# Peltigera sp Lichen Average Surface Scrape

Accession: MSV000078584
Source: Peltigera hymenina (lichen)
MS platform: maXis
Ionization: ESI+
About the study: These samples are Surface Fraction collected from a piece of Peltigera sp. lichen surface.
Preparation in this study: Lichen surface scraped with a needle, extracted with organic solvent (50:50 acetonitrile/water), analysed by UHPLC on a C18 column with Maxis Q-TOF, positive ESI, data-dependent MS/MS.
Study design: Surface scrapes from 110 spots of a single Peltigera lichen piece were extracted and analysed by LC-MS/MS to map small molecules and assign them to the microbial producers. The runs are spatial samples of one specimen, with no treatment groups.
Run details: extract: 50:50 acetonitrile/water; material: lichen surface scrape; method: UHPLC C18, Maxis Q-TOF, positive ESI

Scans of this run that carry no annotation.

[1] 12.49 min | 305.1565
* 146.8697 [3]
* 156.8882 [3]
* 169.1006 [3]
* 171.1358 [3]
* 174.1352 [3]
* 197.0130 [3]
* 209.0417 [4]
* 213.9128 [4]
* 215.1839 [4]
* 245.8567 [4]
* 245.8950 [4]
* 247.9740 [4]
* 258.1718 [3]
* 258.8566 [3]
* 265.8618 [3]
* 283.8759 [3]
* 290.7987 [4]
* 305.1555 [100]

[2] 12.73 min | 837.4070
* 163.0529 [6]
* 228.0477 [7]
* 319.1571 [5]
* 349.1913 [5]
* 427.1785 [7]
* 513.2953 [5]
* 627.9224 [7]
* 659.7715 [6]
* 660.7637 [6]
* 667.2977 [6]
* 675.3522 [6]
* 691.1992 [6]
* 708.3840 [5]
* 773.6261 [6]
* 837.4022 [100]

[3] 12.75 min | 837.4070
* 168.1032 [5]
* 190.1185 [9]
* 265.1323 [6]
* 348.1581 [8]
* 380.1256 [7]
* 499.7624 [6]
* 513.2950 [5]
* 514.2823 [6]
* 518.0444 [5]
* 540.1693 [5]
* 584.1896 [6]
* 674.6286 [7]
* 675.3372 [6]
* 711.5074 [5]
* 725.0024 [6]
* 835.8506 [6]
* 837.4081 [100]

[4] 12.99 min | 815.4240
* 107.0883 [10]
* 121.1002 [10]
* 122.9863 [11]
* 139.1169 [11]
* 163.0618 [26]
* 175.0378 [10]
* 199.9832 [11]
* 219.2024 [19]
* 237.2212 [53]
* 238.2324 [12]
* 311.2576 [45]
* 312.2649 [10]
* 329.2684 [100]
* 330.2717 [31]
* 474.3163 [19]
* 491.3168 [15]
* 633.2365 [13]
* 709.9384 [10]

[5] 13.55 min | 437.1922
* 134.9442 [4]
* 151.0604 [4]
* 153.1001 [5]
* 164.9189 [4]
* 230.9306 [4]
* 257.0929 [4]
* 272.2153 [5]
* 304.1037 [4]
* 323.3387 [5]
* 378.0262 [5]
* 378.3861 [5]
* 392.1801 [4]
* 411.2426 [5]
* 422.1837 [5]
* 422.9938 [4]
* 425.8682 [6]
* 435.3181 [6]
* 437.1952 [100]

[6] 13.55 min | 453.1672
* 206.9012 [6]
* 221.1492 [7]
* 226.0778 [6]
* 239.1670 [16]
* 249.0447 [7]
* 250.0634 [7]
* 270.0131 [7]
* 317.2832 [8]
* 346.0527 [6]
* 392.8741 [7]
* 417.9414 [6]
* 435.0227 [7]
* 453.1684 [100]

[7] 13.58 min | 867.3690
* 453.1650 [100]
* 454.1683 [31]
* 454.4795 [4]
* 455.1642 [11]

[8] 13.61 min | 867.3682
* 135.9957 [4]
* 381.4696 [4]
* 383.6964 [4]
* 415.5070 [5]
* 453.1685 [100]
* 454.1719 [28]
* 455.1689 [13]
* 456.1833 [4]

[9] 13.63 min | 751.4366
* 129.0562 [4]
* 219.8454 [4]
* 292.9821 [5]
* 337.2340 [100]
* 338.2369 [17]
* 339.2367 [4]
* 437.1925 [24]
* 438.1987 [21]
* 439.1982 [6]

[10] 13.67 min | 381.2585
* 95.0868 [7]
* 134.8426 [8]
* 149.1439 [8]
* 171.0644 [7]
* 200.8794 [7]
* 223.0922 [7]
* 257.2047 [7]
* 279.8972 [7]
* 286.3067 [9]
* 301.7587 [11]
* 310.8253 [9]
* 315.1139 [7]
* 317.8474 [7]
* 323.1206 [10]
* 324.0980 [9]
* 352.8317 [7]
* 368.7732 [8]
* 381.2611 [100]

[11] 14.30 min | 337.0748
* 60.0192 [8]
* 165.0517 [9]
* 191.9426 [8]
* 197.0806 [8]
* 239.1628 [10]
* 246.0071 [8]
* 280.2223 [10]
* 284.8701 [10]
* 309.9307 [10]
* 335.2164 [12]
* 337.0742 [100]

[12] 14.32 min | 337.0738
* 56.0816 [5]
* 105.0015 [5]
* 125.0907 [8]
* 170.1431 [5]
* 190.9733 [5]
* 201.1190 [5]
* 239.1634 [9]
* 270.3270 [5]
* 290.9692 [5]
* 292.3492 [6]
* 297.0060 [5]
* 322.2157 [5]
* 334.2003 [5]
* 335.0380 [5]
* 335.1044 [6]
* 335.1497 [5]
* 335.3477 [5]
* 337.0751 [100]

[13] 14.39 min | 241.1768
* 79.9806 [5]
* 109.1015 [7]
* 111.9324 [6]
* 124.0883 [6]
* 128.0569 [5]
* 133.0805 [5]
* 147.1359 [5]
* 148.0668 [6]
* 161.0797 [6]
* 161.1277 [5]
* 173.0897 [6]
* 184.8948 [5]
* 193.1555 [5]
* 199.1297 [6]
* 204.9422 [5]
* 214.8463 [5]
* 239.1602 [9]
* 241.1766 [100]

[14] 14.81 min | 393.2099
* 154.9799 [7]
* 156.8042 [9]
* 272.1071 [8]
* 277.1104 [10]
* 284.0278 [8]
* 287.8477 [9]
* 293.2213 [9]
* 299.0747 [11]
* 319.2148 [11]
* 334.2992 [9]
* 352.9138 [10]
* 357.7574 [9]
* 367.2878 [9]
* 370.1541 [8]
* 390.2989 [7]
* 391.2360 [9]
* 391.3065 [8]
* 393.2092 [100]

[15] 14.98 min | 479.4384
* 99.0611 [13]
* 103.0565 [18]
* 111.1185 [11]
* 137.0466 [11]
* 169.0773 [10]
* 196.1034 [12]
* 223.9096 [12]
* 258.0442 [12]
* 321.3281 [20]
* 367.8093 [12]
* 419.2653 [12]
* 421.3553 [19]
* 461.4305 [31]
* 462.4341 [23]
* 463.4416 [14]
* 476.2804 [10]
* 477.3060 [12]
* 479.4400 [100]

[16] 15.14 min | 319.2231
* 69.0738 [5]
* 133.9728 [6]
* 146.9068 [6]
* 165.0904 [8]
* 197.1284 [7]
* 217.1102 [7]
* 235.2700 [6]
* 246.7198 [6]
* 265.2077 [6]
* 293.7875 [7]
* 301.2126 [10]
* 311.9036 [6]
* 314.1009 [5]
* 317.2166 [6]
* 319.2265 [100]

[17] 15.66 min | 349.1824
* 119.0823 [5]
* 158.9621 [9]
* 181.1974 [6]
* 211.0876 [7]
* 213.1776 [8]
* 217.8437 [7]
* 249.1797 [6]
* 254.1081 [7]
* 279.9070 [7]
* 284.2928 [6]
* 288.1650 [6]
* 289.3386 [6]
* 303.9891 [7]
* 305.8098 [6]
* 309.3041 [11]
* 319.1685 [5]
* 347.2586 [7]
* 349.1842 [100]

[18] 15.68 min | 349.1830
* 121.0997 [6]
* 149.9274 [7]
* 225.8413 [8]
* 246.2819 [6]
* 248.1439 [5]
* 258.8541 [6]
* 285.1759 [6]
* 314.0192 [6]
* 329.3284 [6]
* 330.3132 [6]
* 333.2784 [7]
* 349.1842 [100]

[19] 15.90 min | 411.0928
* 136.1282 [4]
* 150.0176 [3]
* 163.1167 [3]
* 177.1161 [3]
* 183.8891 [3]
* 186.0926 [3]
* 186.8781 [3]
* 221.9578 [3]
* 236.9792 [4]
* 271.1391 [4]
* 276.9378 [3]
* 282.9351 [3]
* 323.0343 [3]
* 371.7101 [4]
* 372.3358 [3]
* 408.3133 [3]
* 409.3314 [3]
* 411.0914 [100]

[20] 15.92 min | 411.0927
* 143.0835 [4]
* 148.0661 [6]
* 158.8011 [4]
* 159.1198 [5]
* 162.8571 [5]
* 163.1443 [4]
* 180.8648 [4]
* 187.8038 [4]
* 233.2403 [6]
* 277.0663 [5]
* 324.2402 [6]
* 327.1712 [4]
* 343.7526 [5]
* 362.2159 [5]
* 372.1621 [4]
* 391.9385 [6]
* 409.2639 [6]
* 411.0921 [100]

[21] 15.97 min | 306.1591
* 83.0384 [18]
* 146.0388 [17]
* 149.0209 [66]
* 150.0258 [15]
* 158.9893 [15]
* 175.9707 [17]
* 178.9774 [16]
* 190.1322 [15]
* 200.8759 [17]
* 203.1588 [15]
* 207.0667 [18]
* 220.1168 [15]
* 221.9870 [17]
* 239.1653 [16]
* 247.1255 [16]
* 249.7638 [15]
* 280.7560 [16]
* 306.1570 [100]

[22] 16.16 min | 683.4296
* 142.0241 [6]
* 254.0131 [7]
* 257.1408 [6]
* 269.2288 [6]
* 319.2290 [7]
* 323.1813 [6]
* 382.3455 [8]
* 391.1836 [8]
* 425.3017 [6]
* 478.8221 [6]
* 484.8335 [6]
* 509.1780 [6]
* 520.5902 [6]
* 593.1777 [6]
* 597.3210 [4]
* 638.8485 [6]
* 680.3963 [7]
* 683.4347 [100]

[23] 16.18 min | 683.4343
* 200.1080 [9]
* 226.9495 [11]
* 270.9690 [6]
* 272.1661 [7]
* 297.2910 [8]
* 319.3179 [7]
* 375.3069 [7]
* 434.6866 [6]
* 465.2230 [7]
* 479.1008 [7]
* 533.0245 [7]
* 585.0620 [6]
* 611.8836 [7]
* 644.0253 [6]
* 657.2092 [7]
* 679.4984 [7]
* 681.3362 [6]
* 683.4343 [100]

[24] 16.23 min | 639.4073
* 293.8591 [4]
* 311.2852 [5]
* 322.7164 [6]
* 330.8439 [5]
* 346.2751 [6]
* 350.1376 [5]
* 400.0074 [5]
* 419.1999 [4]
* 431.9193 [5]
* 472.0393 [4]
* 477.6688 [5]
* 488.3020 [6]
* 500.5072 [5]
* 516.0728 [5]
* 516.1767 [4]
* 634.4747 [6]
* 637.5485 [5]
* 639.4100 [100]

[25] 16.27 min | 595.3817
* 171.0631 [4]
* 172.0616 [4]
* 239.0947 [4]
* 301.1498 [4]
* 313.2748 [4]
* 320.8556 [5]
* 326.9161 [5]
* 339.2292 [4]
* 366.2274 [4]
* 401.1895 [4]
* 479.1043 [5]
* 503.4670 [5]
* 515.0909 [5]
* 531.1917 [4]
* 575.4988 [6]
* 591.8637 [5]
* 593.0312 [5]
* 595.3809 [100]

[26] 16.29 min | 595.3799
* 215.1429 [4]
* 259.1160 [4]
* 268.9764 [4]
* 299.0598 [4]
* 301.1319 [5]
* 310.1542 [4]
* 331.1684 [4]
* 337.2745 [4]
* 357.0786 [4]
* 369.2840 [4]
* 437.9485 [4]
* 499.3969 [4]
* 525.7597 [4]
* 525.8053 [4]
* 578.5500 [4]
* 591.5479 [4]
* 593.4634 [4]
* 595.3798 [100]

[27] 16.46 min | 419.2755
* 127.1357 [9]
* 132.9884 [8]
* 150.0226 [8]
* 173.0737 [8]
* 195.1074 [8]
* 221.9282 [9]
* 227.0573 [7]
* 254.0351 [9]
* 255.2039 [9]
* 288.9189 [9]
* 311.8962 [8]
* 331.2202 [8]
* 362.0881 [9]
* 373.8853 [8]
* 377.1018 [8]
* 417.2464 [8]
* 417.3128 [7]
* 419.2789 [100]

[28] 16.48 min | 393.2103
* 111.0432 [6]
* 116.9739 [6]
* 178.0602 [7]
* 201.0990 [8]
* 218.2019 [6]
* 239.9789 [8]
* 307.0117 [7]
* 317.2721 [7]
* 348.3033 [7]
* 349.1879 [6]
* 370.0424 [6]
* 372.9310 [8]
* 383.3496 [9]
* 390.1208 [6]
* 391.2380 [6]
* 391.2853 [9]
* 391.3181 [7]
* 393.2087 [100]

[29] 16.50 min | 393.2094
* 92.8982 [10]
* 93.1208 [8]
* 129.9868 [8]
* 219.0900 [7]
* 252.8712 [8]
* 281.2693 [8]
* 287.0735 [10]
* 295.1452 [9]
* 319.8964 [10]
* 331.2079 [8]
* 333.8683 [10]
* 338.6932 [9]
* 350.0986 [8]
* 351.2465 [11]
* 357.2626 [8]
* 379.1785 [8]
* 391.2065 [8]
* 393.2071 [100]

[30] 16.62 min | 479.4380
* 122.0567 [6]
* 125.1095 [4]
* 131.9713 [6]
* 148.0375 [5]
* 225.1424 [19]
* 227.1598 [7]
* 264.9384 [4]
* 289.0746 [5]
* 363.3238 [4]
* 421.3625 [14]
* 423.4004 [6]
* 424.8952 [4]
* 441.3028 [5]
* 452.4122 [5]
* 461.4292 [40]
* 462.4326 [13]
* 463.4334 [11]
* 479.4378 [100]
